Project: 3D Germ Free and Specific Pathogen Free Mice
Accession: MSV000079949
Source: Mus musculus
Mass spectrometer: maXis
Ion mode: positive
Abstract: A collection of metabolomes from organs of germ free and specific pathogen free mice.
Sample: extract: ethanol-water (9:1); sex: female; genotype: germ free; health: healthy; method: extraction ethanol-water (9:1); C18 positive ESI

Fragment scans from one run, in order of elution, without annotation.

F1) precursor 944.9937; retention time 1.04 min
x=364.7365 y=3802
x=380.8050 y=5323
x=462.9449 y=5107
x=483.9820 y=5107
x=577.8492 y=5433
x=593.1347 y=6302
x=609.0171 y=5216
x=622.4880 y=4021
x=639.1630 y=5433
x=703.0460 y=3479
x=762.3342 y=3261
x=762.6361 y=4021
x=829.0055 y=3369
x=832.5578 y=3695
x=846.8141 y=3369
x=857.7938 y=5649
x=907.8503 y=8366
x=944.9891 y=10000

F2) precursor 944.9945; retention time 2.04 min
x=209.1090 y=7076
x=227.0799 y=3708
x=265.1501 y=6403
x=267.1185 y=3482
x=312.7852 y=6965
x=586.6990 y=5506
x=660.9351 y=4830
x=689.4402 y=5728
x=689.7117 y=3482
x=694.6539 y=2808
x=697.4492 y=3146
x=734.4762 y=6178
x=748.8271 y=5392
x=826.2891 y=4830
x=839.7255 y=2696
x=872.0464 y=3146
x=931.3774 y=4158
x=944.9826 y=10000

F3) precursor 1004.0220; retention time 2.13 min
x=115.0362 y=1725
x=290.9748 y=1000
x=413.2737 y=1000
x=526.0308 y=1200
x=618.6060 y=1025
x=660.6440 y=900
x=678.6631 y=925
x=717.1628 y=1050
x=731.0435 y=1125
x=736.6384 y=925
x=740.6362 y=950
x=796.6584 y=1550
x=943.9926 y=10000
x=944.0908 y=1100
x=945.0050 y=2150
x=945.0897 y=1200
x=945.4869 y=850
x=950.9838 y=1150

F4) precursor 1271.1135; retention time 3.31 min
x=99.0707 y=930
x=103.9572 y=978
x=140.8540 y=688
x=160.0445 y=1232
x=161.0451 y=822
x=192.0455 y=1666
x=193.0620 y=701
x=223.1878 y=1014
x=308.1830 y=664
x=333.0908 y=1051
x=334.1002 y=676
x=350.1168 y=10000
x=351.1199 y=5195
x=352.1180 y=664
x=388.0778 y=737
x=700.2664 y=809
x=917.7605 y=761
x=922.0142 y=2307

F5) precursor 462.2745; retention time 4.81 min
x=97.0647 y=1190
x=117.0684 y=1329
x=126.0239 y=3274
x=127.0306 y=1726
x=141.0616 y=1329
x=151.9985 y=1250
x=159.1185 y=1190
x=170.0726 y=1250
x=177.0570 y=1647
x=185.0990 y=10000
x=185.1432 y=1548
x=186.1019 y=2262
x=188.1032 y=1389
x=193.0950 y=1151
x=201.1858 y=1449
x=229.0875 y=2440
x=230.1245 y=1171
x=249.1438 y=1290

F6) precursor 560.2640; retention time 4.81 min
x=120.0008 y=942
x=172.1114 y=861
x=244.1924 y=1266
x=279.1914 y=909
x=365.1049 y=909
x=392.1492 y=893
x=461.3638 y=958
x=463.6980 y=861
x=480.9737 y=1023
x=484.3014 y=861
x=485.3562 y=958
x=489.1473 y=861
x=521.2317 y=1055
x=524.2358 y=958
x=555.1779 y=876
x=556.2370 y=893
x=558.2383 y=1120
x=560.2628 y=10000

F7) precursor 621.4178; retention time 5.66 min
x=135.0062 y=1007
x=261.1002 y=970
x=262.0776 y=1172
x=271.9255 y=1154
x=287.0412 y=1245
x=295.1980 y=897
x=337.0130 y=989
x=367.2388 y=1172
x=370.8551 y=1044
x=413.2130 y=934
x=417.1012 y=934
x=488.9451 y=1025
x=488.9890 y=934
x=511.0122 y=916
x=511.0526 y=970
x=512.2307 y=916
x=567.0721 y=1080
x=621.4179 y=10000

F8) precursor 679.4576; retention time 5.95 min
x=100.9511 y=1005
x=136.0381 y=816
x=183.0340 y=1021
x=196.9227 y=848
x=229.1393 y=974
x=229.9645 y=1068
x=238.9738 y=816
x=376.1524 y=769
x=393.0074 y=848
x=412.8005 y=958
x=449.0474 y=895
x=529.1851 y=942
x=530.9745 y=1068
x=575.0662 y=832
x=587.0018 y=754
x=596.0764 y=769
x=655.4420 y=816
x=679.4558 y=10000

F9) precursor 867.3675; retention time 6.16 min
x=144.0734 y=1115
x=156.0739 y=1063
x=185.8876 y=823
x=286.0584 y=944
x=288.0691 y=1098
x=380.9133 y=1149
x=405.7710 y=789
x=437.1876 y=3140
x=439.0739 y=772
x=453.1656 y=10000
x=454.1702 y=4614
x=455.1581 y=1853
x=455.2440 y=1115
x=456.1776 y=1715
x=674.0767 y=840
x=687.6193 y=840
x=723.8530 y=823
x=825.8428 y=806

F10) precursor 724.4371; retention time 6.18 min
x=199.1663 y=1151
x=223.0895 y=1247
x=228.9798 y=1175
x=309.0625 y=1247
x=393.2952 y=1271
x=433.1006 y=1247
x=437.1932 y=10000
x=438.1909 y=6021
x=438.2560 y=1247
x=439.2082 y=1271
x=440.8501 y=1271
x=502.0151 y=1343
x=506.1254 y=1199
x=537.2869 y=1223
x=586.1449 y=1343
x=648.9999 y=1175
x=666.0753 y=1439
x=686.9783 y=1343

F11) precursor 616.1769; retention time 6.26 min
x=147.0595 y=1049
x=321.0375 y=1214
x=322.0248 y=1008
x=365.3026 y=988
x=409.1501 y=1132
x=414.4870 y=1070
x=471.0123 y=1173
x=511.0124 y=1214
x=543.1368 y=1317
x=550.9849 y=1193
x=553.4419 y=1214
x=555.1695 y=1029
x=557.1617 y=5205
x=557.2457 y=1152
x=558.1614 y=2490
x=599.2069 y=1235
x=614.2877 y=1564
x=616.1783 y=10000

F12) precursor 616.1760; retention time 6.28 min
x=268.9183 y=435
x=314.8948 y=421
x=393.0594 y=394
x=398.2231 y=441
x=437.7844 y=401
x=485.2865 y=408
x=498.1483 y=421
x=499.1429 y=448
x=518.4267 y=515
x=543.1441 y=495
x=556.1562 y=448
x=557.1617 y=3884
x=558.1653 y=2327
x=559.1657 y=541
x=574.1333 y=421
x=609.2090 y=428
x=614.1826 y=1396
x=616.1769 y=10000

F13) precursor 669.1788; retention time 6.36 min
x=108.0543 y=1050
x=129.1016 y=1188
x=267.0210 y=990
x=337.2429 y=1188
x=431.2000 y=1228
x=459.1589 y=990
x=521.1544 y=1643
x=558.1560 y=1030
x=609.2910 y=1109
x=613.0758 y=1228
x=614.1849 y=1445
x=615.1842 y=1881
x=616.1738 y=10000
x=616.2573 y=990
x=617.1786 y=2871
x=618.1797 y=990
x=649.0054 y=1188
x=654.1606 y=2059

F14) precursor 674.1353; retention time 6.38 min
x=394.0726 y=384
x=521.1400 y=494
x=522.1349 y=641
x=539.1568 y=395
x=557.1708 y=531
x=594.1638 y=800
x=594.3506 y=389
x=595.1649 y=794
x=612.1733 y=768
x=614.1730 y=1152
x=615.1780 y=389
x=616.1747 y=10000
x=617.1808 y=3188
x=618.1829 y=884
x=634.1928 y=410
x=655.1730 y=400
x=656.1636 y=1562
x=657.1790 y=852

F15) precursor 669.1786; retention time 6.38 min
x=178.0954 y=1118
x=353.1525 y=1118
x=377.0517 y=1058
x=410.8848 y=1198
x=424.7971 y=1158
x=456.9468 y=1098
x=476.9496 y=1158
x=498.6896 y=1138
x=580.1548 y=1058
x=592.1573 y=1078
x=598.5889 y=1198
x=614.1814 y=1277
x=616.1792 y=10000
x=616.2621 y=1757
x=617.1813 y=3452
x=618.1890 y=1816
x=655.1832 y=1737
x=656.1700 y=1357

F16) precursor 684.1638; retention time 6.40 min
x=498.1513 y=1886
x=499.1427 y=1317
x=500.1702 y=1675
x=519.1470 y=1333
x=521.1406 y=10000
x=522.1454 y=3625
x=539.1516 y=1252
x=592.1779 y=1301
x=594.1698 y=7559
x=595.1674 y=6616
x=612.1830 y=3562
x=613.1786 y=2277
x=626.1708 y=1577
x=636.1717 y=1317
x=638.1732 y=3040
x=656.1688 y=9316
x=657.1700 y=5332
x=657.2652 y=1512

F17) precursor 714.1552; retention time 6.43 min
x=66.0305 y=1152
x=116.8642 y=940
x=198.0404 y=1223
x=214.8773 y=940
x=331.2178 y=922
x=346.0242 y=922
x=372.7603 y=1525
x=497.9843 y=1028
x=614.1856 y=1614
x=614.2532 y=993
x=615.1733 y=1348
x=616.1816 y=10000
x=617.1762 y=5020
x=618.1820 y=1437
x=619.1785 y=958
x=654.1154 y=1099
x=688.2147 y=1099
x=689.1694 y=1099

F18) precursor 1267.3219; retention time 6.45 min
x=394.2581 y=829
x=434.2063 y=865
x=437.1813 y=1135
x=438.3958 y=1225
x=572.9762 y=775
x=614.1885 y=1442
x=615.9045 y=1135
x=616.1800 y=10000
x=617.1792 y=3369
x=617.4792 y=1261
x=618.1813 y=1549
x=633.4220 y=1117
x=736.1529 y=901
x=773.0358 y=1063
x=951.3332 y=829
x=958.9633 y=1207
x=1040.1569 y=865
x=1181.9856 y=811

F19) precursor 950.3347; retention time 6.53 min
x=189.1133 y=1174
x=199.1076 y=1174
x=217.8743 y=1512
x=573.0047 y=1174
x=579.9346 y=1670
x=594.1714 y=1715
x=615.2880 y=1219
x=616.1753 y=10000
x=617.1744 y=1805
x=618.1876 y=1467
x=638.1636 y=1489
x=656.1690 y=2302
x=657.1726 y=1986
x=699.7927 y=1196
x=780.0875 y=1670
x=806.0275 y=1174
x=928.5710 y=1219
x=950.3356 y=1377

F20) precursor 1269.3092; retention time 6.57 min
x=204.7939 y=1558
x=299.1387 y=1536
x=325.8134 y=1009
x=348.2202 y=899
x=399.1675 y=1118
x=457.4441 y=1426
x=615.1794 y=1228
x=615.7860 y=1338
x=616.1718 y=10000
x=617.1765 y=3992
x=617.2488 y=1578
x=618.1871 y=2214
x=796.1534 y=1075
x=973.7007 y=1031
x=1231.8776 y=987
x=1232.3490 y=1448
x=1266.4287 y=1053
x=1269.3074 y=1600

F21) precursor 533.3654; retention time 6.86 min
x=118.9254 y=1409
x=143.0186 y=1456
x=168.0209 y=1337
x=175.0000 y=1409
x=185.0433 y=1504
x=199.0544 y=1337
x=237.1462 y=1504
x=243.0910 y=1360
x=249.9761 y=1169
x=325.1285 y=1289
x=326.8692 y=1527
x=405.2032 y=1479
x=445.1812 y=1312
x=451.2497 y=1742
x=490.2693 y=1599
x=509.1762 y=1289
x=530.8472 y=1432
x=533.3652 y=10000

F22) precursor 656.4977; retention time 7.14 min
x=117.0964 y=1068
x=195.0168 y=1121
x=254.2876 y=1228
x=267.0048 y=997
x=295.2288 y=1139
x=321.2226 y=1282
x=326.8547 y=1068
x=399.1954 y=1068
x=489.0902 y=1121
x=557.1575 y=1299
x=558.1597 y=1299
x=567.0438 y=1103
x=598.1804 y=1442
x=615.1874 y=1566
x=616.1802 y=10000
x=617.1796 y=5269
x=618.1779 y=1975
x=618.2253 y=1174

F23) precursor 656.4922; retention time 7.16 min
x=109.1004 y=1039
x=137.0022 y=1412
x=140.0648 y=1020
x=204.0834 y=1196
x=217.1033 y=1432
x=273.1825 y=1353
x=300.1607 y=1294
x=303.0122 y=1098
x=369.1156 y=1137
x=386.1888 y=1274
x=415.2360 y=1412
x=537.3945 y=1039
x=557.1655 y=1549
x=558.1501 y=1137
x=614.1933 y=1686
x=616.1730 y=10000
x=617.1835 y=5156
x=618.1772 y=2255

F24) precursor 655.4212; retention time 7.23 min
x=102.0928 y=981
x=185.1351 y=1100
x=204.0947 y=947
x=308.9340 y=1083
x=335.1800 y=897
x=371.1577 y=1421
x=395.1427 y=1032
x=405.1590 y=947
x=461.3340 y=1049
x=473.1889 y=947
x=614.1759 y=1709
x=615.1819 y=1252
x=615.7170 y=897
x=616.1768 y=10000
x=616.2487 y=1270
x=617.1750 y=2539
x=617.4644 y=1015
x=618.1842 y=1015

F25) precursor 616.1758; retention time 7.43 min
x=213.9924 y=609
x=244.8951 y=589
x=248.2004 y=530
x=291.2327 y=530
x=296.8878 y=550
x=297.2475 y=599
x=325.9069 y=540
x=330.8418 y=687
x=335.1246 y=1423
x=341.2266 y=628
x=511.5969 y=599
x=556.9221 y=736
x=557.1633 y=2759
x=558.1705 y=1344
x=614.1744 y=1050
x=614.2484 y=579
x=614.3962 y=618
x=616.1760 y=10000

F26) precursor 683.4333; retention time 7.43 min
x=96.9219 y=1428
x=142.9473 y=1616
x=164.9289 y=1451
x=272.9658 y=1428
x=276.8780 y=1639
x=354.8395 y=1311
x=371.1662 y=1288
x=388.2034 y=1194
x=413.2627 y=1241
x=427.1811 y=1451
x=428.2047 y=1100
x=491.1501 y=1077
x=526.0355 y=1311
x=538.3942 y=1382
x=539.2063 y=1265
x=594.1605 y=1451
x=607.0668 y=1265
x=683.4344 y=10000

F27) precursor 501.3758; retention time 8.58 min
x=132.9722 y=815
x=164.9150 y=1105
x=184.9783 y=724
x=191.1031 y=797
x=286.1899 y=924
x=292.2750 y=724
x=317.2554 y=724
x=319.2484 y=833
x=328.7731 y=1087
x=343.2380 y=1014
x=373.9971 y=833
x=419.1621 y=724
x=441.1679 y=743
x=477.1842 y=743
x=482.3393 y=960
x=498.3968 y=924
x=499.3025 y=833
x=501.3743 y=10000

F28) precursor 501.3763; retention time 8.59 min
x=93.0704 y=1048
x=130.0475 y=1103
x=141.0924 y=1323
x=162.9883 y=845
x=164.9304 y=1213
x=205.0814 y=901
x=263.8861 y=956
x=287.1727 y=938
x=289.1569 y=1030
x=291.1784 y=883
x=291.2530 y=883
x=301.1224 y=992
x=360.9465 y=1195
x=385.1895 y=919
x=386.2748 y=938
x=389.1830 y=864
x=499.3603 y=1121
x=501.3749 y=10000

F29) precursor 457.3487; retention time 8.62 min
x=149.1351 y=1060
x=167.0048 y=873
x=193.2003 y=855
x=210.9357 y=1338
x=247.1276 y=1152
x=251.0208 y=781
x=253.7968 y=911
x=254.0312 y=1190
x=284.2598 y=800
x=305.1303 y=873
x=336.0653 y=1078
x=351.2951 y=762
x=372.2158 y=1003
x=375.1670 y=836
x=375.2902 y=1003
x=397.1491 y=855
x=415.2850 y=818
x=457.3521 y=10000

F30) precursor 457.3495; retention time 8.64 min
x=49.9762 y=1296
x=107.0504 y=833
x=121.1009 y=895
x=151.1103 y=1219
x=186.9138 y=957
x=196.1177 y=787
x=203.0284 y=756
x=205.0160 y=771
x=209.1149 y=1111
x=228.2408 y=941
x=262.0552 y=864
x=305.3629 y=803
x=315.1665 y=833
x=348.0832 y=756
x=378.2533 y=787
x=403.2050 y=803
x=430.3010 y=911
x=457.3497 y=10000

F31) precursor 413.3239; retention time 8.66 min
x=123.0798 y=972
x=131.0878 y=1015
x=142.9400 y=1205
x=159.1160 y=1375
x=160.1382 y=1015
x=183.1149 y=972
x=189.0122 y=1184
x=195.1389 y=1036
x=204.9760 y=1163
x=239.2292 y=1268
x=272.9689 y=994
x=334.3071 y=1141
x=338.2805 y=1184
x=351.2090 y=1205
x=367.1741 y=1015
x=373.2439 y=1248
x=386.8609 y=1121
x=413.3240 y=10000

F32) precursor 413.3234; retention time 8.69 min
x=95.0910 y=897
x=183.0316 y=848
x=193.1864 y=914
x=204.1034 y=1289
x=217.0478 y=848
x=225.0717 y=930
x=233.0742 y=865
x=255.9769 y=783
x=287.2301 y=669
x=290.2973 y=767
x=297.1242 y=701
x=299.1905 y=685
x=305.0747 y=881
x=319.2841 y=718
x=323.2782 y=946
x=332.2570 y=815
x=335.2713 y=701
x=413.3239 y=10000

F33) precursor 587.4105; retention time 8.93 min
x=88.0447 y=1666
x=111.0440 y=1567
x=115.0212 y=2040
x=155.0155 y=1244
x=185.0810 y=1567
x=206.0617 y=1642
x=227.1279 y=1418
x=255.2330 y=1443
x=288.8424 y=1418
x=301.1084 y=1294
x=303.1954 y=1467
x=345.2442 y=1294
x=353.2010 y=1567
x=421.1544 y=1542
x=427.1684 y=1517
x=441.3264 y=1915
x=496.3529 y=1268
x=587.4127 y=10000

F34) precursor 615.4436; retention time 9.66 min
x=80.9475 y=875
x=87.0461 y=875
x=106.0860 y=790
x=117.0879 y=802
x=167.1333 y=862
x=194.0909 y=802
x=305.2414 y=802
x=306.2633 y=1008
x=311.3025 y=1240
x=343.1904 y=778
x=349.2043 y=741
x=353.2201 y=790
x=388.8383 y=741
x=517.0021 y=741
x=557.1669 y=741
x=558.1614 y=899
x=611.9058 y=1251
x=615.4445 y=10000

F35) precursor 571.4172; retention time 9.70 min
x=98.9816 y=902
x=163.1100 y=824
x=170.0833 y=948
x=185.0891 y=964
x=193.0536 y=917
x=197.0847 y=1151
x=269.1333 y=1011
x=271.9221 y=902
x=285.8099 y=871
x=298.9599 y=902
x=321.0943 y=1166
x=324.4011 y=995
x=333.1813 y=1011
x=373.1709 y=855
x=403.3524 y=1260
x=488.9319 y=855
x=569.3581 y=1306
x=571.4144 y=10000

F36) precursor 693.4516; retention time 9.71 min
x=138.0955 y=1320
x=176.0665 y=1320
x=184.0750 y=1216
x=204.1316 y=1237
x=211.0957 y=1299
x=227.1408 y=1299
x=233.1863 y=1299
x=249.1532 y=1422
x=305.2411 y=1278
x=331.1670 y=1422
x=337.1042 y=1278
x=375.3236 y=1237
x=437.2077 y=2371
x=505.3491 y=3733
x=506.3512 y=1505
x=604.2045 y=1216
x=691.4501 y=2474
x=693.4540 y=10000

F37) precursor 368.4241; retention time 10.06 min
x=121.1030 y=734
x=133.0868 y=615
x=137.1371 y=687
x=142.9496 y=817
x=162.9096 y=710
x=166.1575 y=651
x=168.1291 y=687
x=184.0764 y=1089
x=195.0973 y=900
x=200.2115 y=592
x=209.0832 y=580
x=248.1283 y=698
x=258.1727 y=627
x=296.1893 y=580
x=324.3245 y=2390
x=325.3356 y=947
x=327.0201 y=663
x=368.4243 y=10000

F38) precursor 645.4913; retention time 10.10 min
x=154.0468 y=1193
x=221.1137 y=899
x=251.0236 y=972
x=260.1246 y=1083
x=271.2538 y=936
x=286.1360 y=954
x=295.1945 y=991
x=311.0894 y=1064
x=376.1913 y=1009
x=381.9074 y=1064
x=427.2711 y=954
x=481.1524 y=1083
x=575.4386 y=917
x=626.5515 y=1193
x=638.3541 y=899
x=642.4741 y=1505
x=643.5608 y=1174
x=645.4932 y=10000

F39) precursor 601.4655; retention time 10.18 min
x=107.0895 y=1659
x=157.0940 y=1161
x=180.9880 y=2085
x=196.8616 y=1304
x=201.1235 y=1445
x=250.1017 y=1208
x=278.8295 y=1375
x=287.9986 y=1422
x=313.1967 y=1161
x=332.9638 y=1470
x=344.7643 y=1279
x=373.1710 y=1398
x=417.0932 y=1256
x=433.3410 y=1138
x=582.3738 y=1138
x=598.6035 y=1185
x=599.4014 y=1114
x=601.4598 y=10000

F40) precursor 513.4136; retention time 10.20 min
x=176.0269 y=668
x=228.2380 y=750
x=233.7846 y=778
x=255.1313 y=709
x=275.2660 y=723
x=283.2678 y=778
x=284.8160 y=682
x=297.7341 y=709
x=318.7973 y=805
x=329.1479 y=778
x=340.9289 y=805
x=345.1666 y=723
x=418.1004 y=1037
x=469.3266 y=873
x=469.4472 y=723
x=497.3631 y=709
x=511.3691 y=846
x=513.4129 y=10000

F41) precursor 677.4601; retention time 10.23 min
x=115.0874 y=1906
x=146.9172 y=1515
x=173.1195 y=1566
x=202.9181 y=1462
x=305.1473 y=1775
x=309.0872 y=1436
x=380.7469 y=1566
x=401.1239 y=1775
x=439.2384 y=2297
x=495.2666 y=7466
x=537.3704 y=1541
x=551.3281 y=10000
x=551.4540 y=1827
x=552.3292 y=3291
x=607.3875 y=7231
x=608.3931 y=7573
x=648.8486 y=1462
x=663.4457 y=5352

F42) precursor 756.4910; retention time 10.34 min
x=87.0428 y=3464
x=88.9517 y=3367
x=166.1272 y=4556
x=203.1274 y=5547
x=229.1390 y=9355
x=233.1855 y=3118
x=258.1771 y=3811
x=285.2255 y=3762
x=286.0722 y=3564
x=331.1924 y=3169
x=360.9992 y=3267
x=366.2453 y=3218
x=372.2614 y=3416
x=417.3733 y=3218
x=422.9678 y=3118
x=529.1354 y=3613
x=754.6289 y=3169
x=756.4908 y=10000

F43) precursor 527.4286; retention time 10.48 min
x=87.0459 y=1466
x=114.0702 y=1816
x=132.9880 y=1182
x=169.0477 y=1226
x=177.0806 y=1160
x=184.8889 y=1204
x=184.9781 y=1160
x=190.9066 y=2341
x=217.0796 y=1160
x=284.8072 y=1226
x=296.1103 y=1576
x=361.7470 y=1072
x=479.3311 y=1072
x=490.1453 y=1138
x=524.3928 y=1094
x=524.6222 y=1072
x=525.2917 y=1838
x=527.4297 y=10000

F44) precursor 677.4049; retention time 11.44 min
x=157.1189 y=1250
x=164.8717 y=1228
x=184.9054 y=1448
x=240.7906 y=1316
x=264.1930 y=1360
x=275.0650 y=1404
x=309.1957 y=1754
x=323.0351 y=1184
x=352.0179 y=1206
x=371.2037 y=1360
x=387.1974 y=1294
x=404.3073 y=1162
x=456.1283 y=1162
x=463.6640 y=1492
x=523.1534 y=1184
x=535.8188 y=1162
x=652.9516 y=1316
x=677.4116 y=10000

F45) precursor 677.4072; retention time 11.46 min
x=80.9438 y=1471
x=161.0424 y=1663
x=185.1540 y=1689
x=200.0932 y=1635
x=209.0917 y=1499
x=226.9481 y=2588
x=285.1180 y=1635
x=421.2155 y=1608
x=430.1273 y=1444
x=444.0784 y=1716
x=476.2984 y=1663
x=508.3731 y=1471
x=512.2979 y=1635
x=595.8682 y=2017
x=622.5473 y=1962
x=631.2172 y=1526
x=640.5909 y=1471
x=677.4042 y=10000

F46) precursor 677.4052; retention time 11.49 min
x=162.0482 y=1653
x=184.8866 y=1488
x=197.8867 y=1653
x=218.9262 y=2783
x=253.2175 y=1543
x=264.1350 y=1763
x=284.8214 y=2122
x=299.9957 y=1488
x=308.3332 y=1846
x=310.8760 y=2039
x=333.2144 y=1515
x=445.4247 y=1488
x=471.0341 y=1515
x=491.4278 y=1929
x=511.0486 y=1653
x=551.3210 y=2094
x=624.9908 y=1681
x=677.4109 y=10000

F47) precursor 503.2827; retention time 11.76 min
x=147.0524 y=1588
x=168.0792 y=1687
x=176.1380 y=1415
x=184.8894 y=1365
x=198.0882 y=1489
x=210.0849 y=1514
x=226.9512 y=1389
x=231.1785 y=1985
x=300.2024 y=1340
x=312.1918 y=1315
x=437.4354 y=1588
x=457.2708 y=1862
x=458.2784 y=2035
x=476.5163 y=1415
x=501.0725 y=1389
x=501.3516 y=1985
x=501.3659 y=4170
x=503.2833 y=10000

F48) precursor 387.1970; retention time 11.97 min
x=77.0065 y=1163
x=82.9429 y=907
x=107.0708 y=1465
x=135.0060 y=1488
x=148.0831 y=1116
x=159.1133 y=1047
x=163.9029 y=1140
x=183.0851 y=977
x=184.8911 y=1232
x=213.1118 y=930
x=261.0678 y=1116
x=272.1580 y=1186
x=325.3304 y=1024
x=341.1961 y=5371
x=385.1868 y=953
x=385.2514 y=907
x=385.2946 y=2673
x=387.1957 y=10000

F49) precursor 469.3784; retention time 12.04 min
x=86.0990 y=5928
x=116.9953 y=3704
x=125.0170 y=3926
x=131.0832 y=4297
x=136.0846 y=4075
x=164.9252 y=3555
x=210.9037 y=4075
x=229.0853 y=4148
x=241.0836 y=3333
x=245.1096 y=3630
x=277.0763 y=5928
x=287.1723 y=9331
x=343.0464 y=4370
x=345.1703 y=3704
x=363.2423 y=3630
x=367.3341 y=4075
x=425.3135 y=4519
x=469.3822 y=10000

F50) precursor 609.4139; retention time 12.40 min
x=80.9493 y=1736
x=87.0386 y=1301
x=143.0161 y=1405
x=157.1264 y=1736
x=206.1360 y=1219
x=219.0642 y=1219
x=269.3030 y=1528
x=270.9751 y=1632
x=282.3161 y=1240
x=283.3170 y=2025
x=296.3399 y=1240
x=323.1422 y=2086
x=324.1006 y=1240
x=337.0642 y=1467
x=520.5807 y=1757
x=542.4188 y=1240
x=607.3506 y=1343
x=609.4155 y=10000

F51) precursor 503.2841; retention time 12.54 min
x=122.9233 y=1373
x=126.0259 y=1349
x=127.0769 y=1638
x=176.0719 y=1349
x=183.0611 y=1301
x=184.9838 y=1445
x=198.8609 y=1373
x=233.1651 y=1519
x=334.9763 y=1470
x=351.2724 y=1373
x=374.2432 y=1807
x=399.2389 y=1277
x=457.2755 y=2024
x=459.2870 y=1566
x=464.9790 y=1349
x=499.6980 y=1542
x=501.1743 y=1687
x=503.2812 y=10000

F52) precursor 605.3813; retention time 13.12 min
x=171.1066 y=1262
x=249.1004 y=1361
x=269.3035 y=1559
x=282.3190 y=2871
x=283.3224 y=1361
x=293.2959 y=1633
x=301.2057 y=1262
x=330.8459 y=1361
x=463.2839 y=1683
x=493.3647 y=1287
x=525.0155 y=1633
x=537.3948 y=10000
x=537.4659 y=3416
x=538.3954 y=5098
x=538.4575 y=1287
x=539.3956 y=2649
x=602.4745 y=1956
x=603.4047 y=5024

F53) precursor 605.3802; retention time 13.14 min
x=207.1362 y=542
x=211.1435 y=890
x=227.0891 y=668
x=282.3167 y=1196
x=296.3401 y=834
x=311.0582 y=542
x=371.1580 y=793
x=400.1892 y=793
x=471.3059 y=695
x=476.3077 y=918
x=498.3705 y=862
x=537.3930 y=10000
x=538.3941 y=2573
x=538.6193 y=598
x=539.3905 y=1364
x=602.5547 y=737
x=603.4033 y=2462
x=603.5068 y=640

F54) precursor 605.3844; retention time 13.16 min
x=218.9201 y=898
x=282.3181 y=2262
x=284.9437 y=933
x=288.0458 y=1053
x=357.0258 y=1019
x=364.3496 y=1174
x=389.2693 y=984
x=403.1371 y=950
x=490.4233 y=1226
x=492.5827 y=1278
x=510.5766 y=1019
x=520.5887 y=1882
x=537.3931 y=10000
x=537.4811 y=916
x=538.0942 y=1122
x=538.3992 y=3591
x=539.3992 y=1744
x=603.4117 y=1761

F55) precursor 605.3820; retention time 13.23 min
x=90.9786 y=662
x=140.0695 y=616
x=158.9632 y=1231
x=184.8892 y=616
x=200.9527 y=1312
x=236.9045 y=627
x=268.2961 y=674
x=369.2024 y=1382
x=371.1579 y=639
x=417.2518 y=627
x=496.9796 y=720
x=522.8217 y=697
x=535.0612 y=662
x=537.3932 y=10000
x=538.3962 y=4355
x=539.2709 y=1057
x=539.3992 y=2068
x=603.4044 y=720

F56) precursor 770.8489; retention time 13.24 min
x=90.9748 y=1262
x=120.9981 y=1344
x=132.9906 y=1262
x=140.0695 y=1323
x=158.9631 y=4236
x=217.1357 y=1426
x=226.9534 y=10000
x=226.9921 y=1487
x=227.9567 y=1141
x=240.9727 y=1323
x=244.9231 y=1262
x=338.9648 y=1385
x=362.9286 y=5376
x=387.3266 y=1426
x=430.9171 y=3218
x=537.3957 y=1630
x=538.3906 y=2322
x=725.2829 y=1344

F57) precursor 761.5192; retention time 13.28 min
x=124.0362 y=2581
x=129.8277 y=1242
x=140.0671 y=1046
x=156.0369 y=1030
x=179.9812 y=1046
x=184.0728 y=4771
x=216.9205 y=1635
x=226.9518 y=1617
x=229.1606 y=931
x=232.8950 y=1030
x=242.2865 y=1422
x=247.1154 y=10000
x=248.1222 y=1062
x=420.8772 y=1095
x=537.3940 y=2418
x=538.3971 y=1078
x=644.2037 y=948
x=758.5685 y=964

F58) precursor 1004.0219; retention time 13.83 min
x=209.9695 y=1268
x=554.2559 y=1517
x=686.7032 y=1517
x=727.4203 y=1580
x=795.8341 y=1538
x=826.6039 y=1268
x=829.6815 y=1351
x=833.8035 y=1393
x=839.8528 y=1954
x=846.7742 y=1497
x=854.1072 y=1268
x=862.7210 y=1248
x=884.8553 y=1705
x=922.0349 y=1351
x=943.9915 y=10000
x=944.9871 y=3140
x=954.2480 y=1434
x=988.1636 y=1268
